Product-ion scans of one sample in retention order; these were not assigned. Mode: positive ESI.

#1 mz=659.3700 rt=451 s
# Peak m/z	int
659.3716	1000
206.4769	11

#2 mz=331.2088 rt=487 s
# Peak m/z	int
331.2090	1000
229.1820	5

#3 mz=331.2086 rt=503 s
# Peak m/z	int
331.2092	1000
229.1823	8

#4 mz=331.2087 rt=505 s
# Peak m/z	int
331.2090	1000
229.1825	6

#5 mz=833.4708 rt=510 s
# Peak m/z	int
833.4695	1000
122.0700	13

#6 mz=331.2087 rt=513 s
# Peak m/z	int
331.2089	1000
229.1822	6

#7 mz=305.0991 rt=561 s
# Peak m/z	int
305.0965	1000
245.1148	175
287.1622	162
247.1315	147
259.1314	140
221.1165	133
273.0877	132
245.1521	130
231.1362	117
203.1068	112
227.1055	96
199.1120	95
185.0967	88
137.0595	87
217.0849	86
287.1283	81
217.1213	80
171.1167	80
213.1267	75
163.0751	74
189.1259	73
231.0988	72
157.1012	72
241.1227	69
189.0912	69
227.1408	66
135.0792	65
241.1568	64

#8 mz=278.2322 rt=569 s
# Peak m/z	int
218.1167	1000
246.1099	826
218.0826	515
233.1318	509
260.1289	485
260.1633	476
232.1339	437
250.1439	402
202.0172	387
246.0770	347
273.9165	318

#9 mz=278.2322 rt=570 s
# Peak m/z	int
246.1118	1000
218.1167	922
260.1297	638
233.1327	602
232.1349	535
127.1199	441
255.0238	438
263.1065	438
218.0895	435
260.1658	426

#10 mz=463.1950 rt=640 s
# Peak m/z	int
463.1947	1000
435.1245	90
375.1414	71
445.2750	68
173.0967	55
145.1007	49
149.0966	47
135.0808	45
193.0496	45
315.1223	45
267.1397	42
199.1120	41
339.1596	40
391.1349	40
125.0591	37
175.1113	37
163.0752	36
357.1334	36
361.7727	35
217.1216	35
153.0541	35
269.1539	34
211.1114	34
137.0964	34

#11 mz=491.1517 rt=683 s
# Peak m/z	int
375.0681	1000
491.1477	749
277.0676	398
227.0517	100
393.1517	91
375.1319	76
255.0844	54
376.0724	48
138.9997	33
156.1018	31

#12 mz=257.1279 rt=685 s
# Peak m/z	int
229.1332	1000
257.1295	710
242.1047	498
228.0886	354
229.0984	332
212.1068	221
201.1386	89
200.0939	76
184.1119	65
240.1019	65
214.1074	60
241.0968	51
213.0659	50
197.0825	48
201.1026	45
239.1200	44
187.0867	34
227.0811	33

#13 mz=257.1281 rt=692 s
# Peak m/z	int
229.1333	1000
257.1295	747
242.1048	573
228.0888	392
229.0984	360
212.1068	237
201.1390	95
200.0941	87
184.1119	79
214.1076	65
240.1020	64
197.0825	54
213.0656	51
239.1178	47
201.1028	45
241.0970	44
227.0815	43
187.0869	37
214.1231	30

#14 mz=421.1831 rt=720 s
# Peak m/z	int
421.1855	1000
193.0494	881
149.0232	427
305.0989	292
217.0858	99
380.1077	94
261.1109	55
69.0697	53
207.0650	53
255.0831	41
305.0654	35
189.0546	32
143.0335	32
279.1233	28
107.0849	28
306.1025	27
93.0693	27

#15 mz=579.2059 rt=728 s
# Peak m/z	int
227.0523	1000
325.1253	579
579.2050	434
281.1015	211
463.1202	207
375.1404	175
149.0232	139
282.1051	134
193.0492	131
129.0521	111
385.0918	93
326.1289	81
430.1212	81
228.0554	80
386.0969	67
429.1163	58
464.1217	50
277.0673	46
474.1456	44
491.1528	40
473.1424	36
376.1448	35
194.0524	31

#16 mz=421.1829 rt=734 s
# Peak m/z	int
421.1865	1000
149.0231	353
305.0990	332
193.0493	198
207.0648	110
189.0543	88
217.0860	51
306.1030	41
261.1097	31
247.0946	25
305.0616	23
385.1570	18
255.0849	17
69.0693	17
380.1057	17
354.2373	17
157.0479	16
167.0316	15
241.1207	15
205.0842	14
175.1107	14
135.0791	14
139.0724	13
109.0638	13
245.1141	13
147.0788	12
167.0690	12
297.1464	12

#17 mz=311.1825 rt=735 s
# Peak m/z	int
311.1825	1000
269.1352	129
237.1295	7
265.1581	7
293.1545	6
223.1107	6
251.1435	5

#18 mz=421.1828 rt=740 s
# Peak m/z	int
421.1864	1000
305.1009	599
149.0233	351
305.0646	315
193.0495	266
207.0648	91
306.1042	88
217.0859	68
189.0547	47
255.1565	45
306.0685	33
139.0728	29
281.1007	28
261.1114	27
150.0262	25
237.0753	21
194.0535	21
255.0869	21
69.0697	20

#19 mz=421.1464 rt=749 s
# Peak m/z	int
305.0626	1000
305.0987	830
149.0232	428
193.0493	232
255.1568	152
306.0660	144
207.0647	135
306.1022	99
217.0856	55
139.0730	47
189.0542	45
255.1203	44
277.0688	35
261.1125	33

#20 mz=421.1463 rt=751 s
# Peak m/z	int
421.1416	1000
305.0616	767
305.0976	328
149.0232	220
193.0492	113
306.0652	94
207.0649	81
255.1566	76
306.1014	47
189.0542	41
217.0837	24

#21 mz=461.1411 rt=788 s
# Peak m/z	int
461.1354	1000
207.0628	86
135.0802	80
133.1013	78
217.0863	72
107.0853	71
149.0963	69
109.0646	69
149.0235	62
171.1164	62
121.1012	62
177.0915	61
215.1070	61
163.1118	59
197.1324	58
345.1343	57
161.0960	57
123.0799	57
345.0964	52
95.0851	52
135.1163	51
211.0958	50

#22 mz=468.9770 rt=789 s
# Peak m/z	int
468.9770	1000
174.0672	613
169.0129	257
175.0747	198
186.0154	101
326.9506	57
300.9712	51
324.0620	30
342.0727	22
327.0493	22
341.0638	20
176.0784	19

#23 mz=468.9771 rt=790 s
# Peak m/z	int
468.9771	1000
174.0672	596
169.0129	271
175.0748	193
186.0155	100
326.9509	55
300.9713	45
324.0625	31
327.0488	21
342.0723	21
325.0694	20

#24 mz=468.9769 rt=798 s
# Peak m/z	int
468.9772	1000
174.0674	528
169.0129	234
175.0750	167
186.0154	85
326.9500	49
300.9713	39
324.0626	38
149.0235	28
342.0734	20
209.0443	18
151.0752	17
325.0698	16

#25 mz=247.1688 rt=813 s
# Peak m/z	int
211.1477	1000
159.1165	819
157.1009	752
155.0853	661
247.1659	632
199.1477	566
229.1579	506
131.0852	419
169.1008	376
81.0695	313
105.0694	303
183.1164	288
145.1009	285
201.1634	257
187.1113	249
143.0852	220
133.1009	215
107.0853	198
119.0852	177
171.1166	175
229.1226	171
173.0956	167
109.0643	163
201.1273	162
187.1477	156
187.0744	122
173.1324	119
135.0802	118

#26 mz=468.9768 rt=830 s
# Peak m/z	int
468.9772	1000
174.0673	489
169.0129	226
175.0752	145
186.0156	97
326.9506	52
300.9712	37
149.0229	31
324.0624	29
193.0495	28
342.0733	23
341.0641	19
327.0506	16
296.0677	15

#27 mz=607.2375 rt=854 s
# Peak m/z	int
295.1174	1000
149.0232	952
193.0493	948
189.0544	495
255.0860	461
341.0652	240
227.0523	226
385.0915	166
233.0807	118
325.1253	87
429.1180	85
281.1011	63
133.0283	52
403.1351	49
359.0759	49
473.1424	40
207.0657	37
443.1346	34
296.1185	33
251.0900	32

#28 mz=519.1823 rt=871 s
# Peak m/z	int
403.1718	1000
519.1777	803
305.0990	666
403.0997	311
145.1006	187
149.0233	113
421.1778	84
173.0941	75
145.0628	64
139.0726	62
207.0624	60
404.1704	60
131.0474	59
147.0788	59
193.0469	55
133.0629	53
91.0533	50
205.0820	47
105.0688	46
107.0842	45
119.0843	45

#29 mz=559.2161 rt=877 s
# Peak m/z	int
149.0231	1000
193.0492	539
385.0912	347
341.0651	343
429.1172	229
217.0855	228
199.0750	203
359.0754	143
255.0859	132
281.1016	115
189.0544	101
261.1119	87
473.1429	75
69.0696	62
150.0266	60
133.0282	59
386.0941	57
342.0679	51
430.1206	42
194.0527	42
175.0389	40
541.2434	38

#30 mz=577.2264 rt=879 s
# Peak m/z	int
227.0523	1000
577.2291	381
461.1414	239
325.1253	201
129.0519	109
255.0838	95
149.0229	86
228.0551	67
351.1777	63
257.0791	58
217.0854	57
323.1488	57
505.3329	50
117.0542	49
393.1144	46
193.0490	46
207.0645	38
363.1401	33
462.1436	32

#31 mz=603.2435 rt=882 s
# Peak m/z	int
541.2438	1000
559.2540	974
505.2224	377
497.2558	253
523.2313	236
515.2648	167
507.2021	146
479.2425	96
149.0239	67
530.2119	55
482.2333	30
469.2244	30

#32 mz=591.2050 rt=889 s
# Peak m/z	int
149.0231	1000
475.1199	972
241.0315	920
591.1987	662
257.0780	311
351.1799	307
279.1223	286
295.0815	246
193.0494	228
341.0657	216
217.0853	210
207.0647	176
533.2051	154
385.0906	130
143.0312	117
235.0945	109
339.1040	104
269.0636	92
417.1123	84
391.1737	69
255.0847	66
69.0697	58
519.1856	57
314.1516	47

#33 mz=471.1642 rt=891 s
# Peak m/z	int
149.0231	1000
341.0651	299
217.0856	269
193.0493	266
359.0756	77
261.1118	71
385.0912	63
69.0696	61
150.0264	59
199.0751	45
342.0683	41
189.0543	39
471.1622	35

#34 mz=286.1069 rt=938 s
# Peak m/z	int
268.0954	1000
258.0741	297
214.0846	222

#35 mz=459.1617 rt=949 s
# Peak m/z	int
459.1578	1000
89.0591	133
121.1009	110
193.0475	95
149.0227	91
149.0954	88
81.0695	84
109.1008	78
154.1216	78
123.1162	77
109.0644	76
133.1006	74
121.0638	72
135.1161	70
151.0748	68
95.0850	68
211.1101	67
123.0797	66
261.1124	65
199.1114	54
207.0632	52
175.1115	51
147.1156	51
225.1253	50
173.0940	49
318.8288	49
85.0644	48
191.1054	48

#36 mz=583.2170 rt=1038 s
# Peak m/z	int
511.1960	1000
449.1964	331
448.1888	235
510.1888	208
521.2170	184
467.2069	177
383.1665	94
539.2247	53
369.1484	50
101.0587	49
492.1755	47
149.0219	44
493.1804	42
482.1880	40
565.2012	33
466.1991	33
423.1971	33
420.1522	32

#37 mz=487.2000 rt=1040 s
# Peak m/z	int
149.0233	1000
235.0964	283
253.1069	207
217.0857	181
69.0696	118
383.1125	92
444.2641	91
321.1689	83
167.0337	64
401.1243	60
445.2724	33

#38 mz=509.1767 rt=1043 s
# Peak m/z	int
509.1769	1000
184.0730	91
423.1042	53
257.0790	45
171.0050	36
391.0501	35
321.1699	31
145.1013	26
217.0872	25
235.0952	24

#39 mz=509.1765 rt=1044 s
# Peak m/z	int
509.1762	1000
149.0230	103
184.0723	91
133.0996	52
423.0989	47
135.0795	33
257.0758	32
426.7722	31
485.1675	31
193.0492	30
453.7779	28
244.8496	28
146.9721	28
215.1066	28
309.1425	28
247.0501	27
261.8745	26
225.0002	25
286.7698	25
55.9605	24

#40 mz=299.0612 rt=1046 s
# Peak m/z	int
239.1440	1000
281.1566	949
253.1589	930
225.1257	795
239.1792	746
271.1091	683
282.1418	682
281.1883	672
145.1007	606
197.1322	582
257.1524	553
211.1473	536
243.1365	522
211.1111	509
171.1161	489
157.1005	460
271.1670	454
175.0736	437
215.1053	436
253.1936	434
284.1178	431
239.1063	426
201.1271	425
267.1371	419
225.1621	397
150.0260	379
225.0905	370
149.0596	368

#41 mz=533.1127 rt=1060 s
# Peak m/z	int
371.2395	1000
313.1979	204
533.1117	136
155.0678	110
271.1506	109
139.0726	97
441.1122	70
369.2233	68
255.1564	49
349.1765	48
213.1082	41
329.1907	33

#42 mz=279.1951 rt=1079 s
# Peak m/z	int
219.1741	1000
163.1115	898
247.1689	736
279.1965	578
229.1583	391
145.1010	385
191.1064	368
201.1635	353
193.1221	299
159.1166	286
187.1478	275
205.1584	274
135.1167	250
107.0853	203
135.0802	202
149.0959	192
121.0647	176
177.1272	169
177.1638	167
121.1011	163
261.1846	162
191.1788	162
147.1167	151
165.1272	151
205.1216	147
221.0440	138
179.1065	131
187.1117	110

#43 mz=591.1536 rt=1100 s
# Peak m/z	int
429.2816	1000
371.2397	227
591.1555	166
139.0727	119
213.1093	111
499.1523	84
329.1928	79
155.0676	72
427.2662	66
197.1140	54
313.1970	49
407.2172	44
463.2435	35
271.1508	34
387.2307	31

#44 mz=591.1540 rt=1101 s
# Peak m/z	int
429.2814	1000
371.2398	250
591.1539	170
139.0727	112
213.1093	106
329.1927	85
155.0676	81
499.1523	78
313.1977	59
427.2656	57
197.1141	49
387.2340	39
407.2142	36

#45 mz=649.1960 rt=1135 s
# Peak m/z	int
487.3233	1000
429.2814	203
139.0726	173
649.1945	142
271.1509	106
155.0676	96
485.3068	80
387.2344	78
371.2401	74
213.1102	72
557.1917	56
465.2565	52
255.1556	52
329.1905	41
445.2766	39
521.2841	36
197.1149	30

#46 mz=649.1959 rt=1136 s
# Peak m/z	int
487.3234	1000
429.2821	208
649.1976	132
139.0728	129
387.2342	80
155.0678	79
485.3073	77
271.1507	77
371.2395	54
213.1099	53
557.1935	46
445.2752	45
329.1929	43
255.1573	42
465.2605	34
521.2886	32

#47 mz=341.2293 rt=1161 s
# Peak m/z	int
341.2297	1000
193.0484	14
149.0232	14
323.1978	10
281.1883	8
107.0843	7
339.1727	6
267.1361	6
109.1004	6

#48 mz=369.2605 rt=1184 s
# Peak m/z	int
369.2610	1000
327.0776	872
324.3255	89
149.0595	39
233.0361	38
199.1104	35
359.9999	31

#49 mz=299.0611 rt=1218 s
# Peak m/z	int
211.1112	1000
271.1450	876
145.1004	827
253.1944	766
239.1423	757
185.1324	633
159.1167	579
281.1912	572
66.9055	554
284.1176	536
189.0906	507
197.1318	494
77.9200	469
109.1005	469
235.0642	463
156.0858	450
274.3318	443

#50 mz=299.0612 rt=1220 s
# Peak m/z	int
239.1420	1000
284.1181	969
287.9971	883
225.1271	850
284.1542	800
81.0695	739
253.1934	735
197.1310	716
199.1092	686
257.1519	665
281.1527	661
225.1628	656
117.0544	634
271.2033	632
159.1175	469
135.0808	457
145.1014	454
253.1558	424
108.8907	420
97.0212	417
257.1903	415
61.0711	406
159.0800	405
171.1165	405
61.0879	397
125.8691	376
84.1207	373
64.0009	367

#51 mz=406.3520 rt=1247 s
# Peak m/z	int
354.8363	1000
287.2814	958
200.8128	941
316.0153	926
113.9197	834
306.3818	826
197.8422	793
77.0018	767
72.1018	754
96.8969	724

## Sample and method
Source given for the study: environmental samples
MS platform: Q Exactive
Preparation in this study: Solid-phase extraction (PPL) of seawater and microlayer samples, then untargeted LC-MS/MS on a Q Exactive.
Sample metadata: material: dissolved organic matter; extract: solid-phase extraction (PPL); setting: seaspray mesocosm
Data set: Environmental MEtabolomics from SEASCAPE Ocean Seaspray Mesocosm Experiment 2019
